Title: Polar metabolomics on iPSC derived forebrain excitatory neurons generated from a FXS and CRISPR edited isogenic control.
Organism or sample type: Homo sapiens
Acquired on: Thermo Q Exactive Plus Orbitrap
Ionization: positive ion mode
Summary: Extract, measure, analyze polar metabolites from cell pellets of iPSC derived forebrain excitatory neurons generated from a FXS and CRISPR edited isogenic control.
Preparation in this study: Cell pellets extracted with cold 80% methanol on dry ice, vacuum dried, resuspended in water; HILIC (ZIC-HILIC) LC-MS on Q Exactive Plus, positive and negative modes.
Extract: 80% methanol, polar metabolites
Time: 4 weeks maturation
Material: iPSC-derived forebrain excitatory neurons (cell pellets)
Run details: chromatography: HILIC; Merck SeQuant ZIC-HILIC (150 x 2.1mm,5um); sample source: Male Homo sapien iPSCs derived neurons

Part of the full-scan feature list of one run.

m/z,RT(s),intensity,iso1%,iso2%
427.106,544,1.7e6,16,-
184.098,544,8.1e5,-,-
184.046,544,5.8e5,-,-
183.993,544,5.2e5,-,-
74.097,549,4.7e6,-,-
578.227,549,7.0e5,19,-
104.107,550,1.1e7,-,-
86.097,550,4.5e6,-,-
395.161,553,1.3e6,19,-
123.041,555,6.6e5,-,-
212.043,557,7.2e6,4,1
132.077,557,1.2e6,6,-
88.076,559,2.7e6,-,-
216.014,559,5.1e5,-,-
104.107,562,1.4e7,-,-
114.066,562,1.1e7,4,-
132.077,562,1.5e6,5,-
86.097,563,4.3e6,6,-
132.102,563,6.8e5,10,-
74.097,566,5.8e6,-,-
88.076,566,2.7e6,-,-
234.077,568,1.4e6,7,5
123.040,568,7.4e5,14,-
250.051,569,6.4e5,11,7
72.081,570,6.4e5,8,-
74.097,572,6.2e6,-,-
104.107,573,1.6e7,-,-
156.077,573,1.6e7,6,-
110.072,573,5.0e6,5,-
142.026,573,2.2e6,-,-
113.108,573,6.7e5,-,-
164.008,575,8.2e5,-,-
132.102,576,6.1e5,-,-
323.108,578,8.5e5,9,-
283.045,579,1.1e6,6,-
120.066,579,5.2e5,10,-
142.026,582,6.6e6,2,1
111.056,582,5.4e5,10,-
132.102,589,8.3e5,-,-
282.082,594,9.5e5,14,-
416.860,594,6.6e5,-,-
120.066,594,6.1e5,-,-
131.118,595,1.6e6,8,-
114.092,595,8.7e5,8,-
132.102,596,6.8e5,-,-
74.097,604,6.4e6,5,-
104.107,608,3.2e7,6,-
508.003,608,1.2e6,11,4
74.097,610,6.8e6,-,-
132.102,610,6.1e5,-,-
88.076,614,3.0e6,-,-
366.096,615,6.4e6,13,4
136.062,618,2.3e6,6,-
111.092,618,5.8e5,-,-
74.097,624,7.0e6,-,-
123.055,624,5.8e5,-,-
265.112,625,3.5e6,13,5
122.071,625,1.4e6,7,-
111.092,625,6.5e5,-,-
144.048,625,5.8e5,7,5
305.098,627,1.3e7,13,2
148.060,627,8.1e6,5,1
350.155,627,5.4e6,14,2
327.080,627,3.7e6,12,2
130.050,627,1.6e6,5,-
631.170,627,7.9e5,19,-
287.087,627,6.7e5,10,-
84.045,630,8.8e5,7,-
110.072,631,1.0e6,-,-
123.055,631,5.4e5,-,-
132.102,642,6.6e5,-,-
88.076,644,3.0e6,-,-
118.086,646,1.0e7,6,-
104.107,647,9.0e6,-,-
324.092,647,8.8e5,12,-
113.108,650,9.0e5,-,-
139.123,650,8.5e5,-,-
123.040,652,5.3e5,-,-
110.072,656,1.0e6,-,-
613.159,658,2.8e6,25,9
139.123,659,8.0e5,-,-
74.097,662,8.1e6,4,-
88.076,666,3.0e6,-,-
74.097,668,8.4e6,-,-
123.055,668,5.5e5,-,-
113.108,672,9.7e5,-,-
110.072,672,6.7e5,-,-
123.040,674,5.5e5,-,-
123.055,674,5.2e5,-,-
104.107,677,6.3e6,5,-
139.123,677,9.2e5,-,-
74.097,682,8.2e6,5,-
104.107,682,4.7e6,-,-
110.072,682,7.0e5,-,-
74.097,685,8.7e6,5,-
88.076,693,3.0e6,-,-
113.108,693,9.1e5,-,-
74.097,697,9.8e6,-,-
88.076,703,3.1e6,-,-
139.123,703,9.8e5,-,-
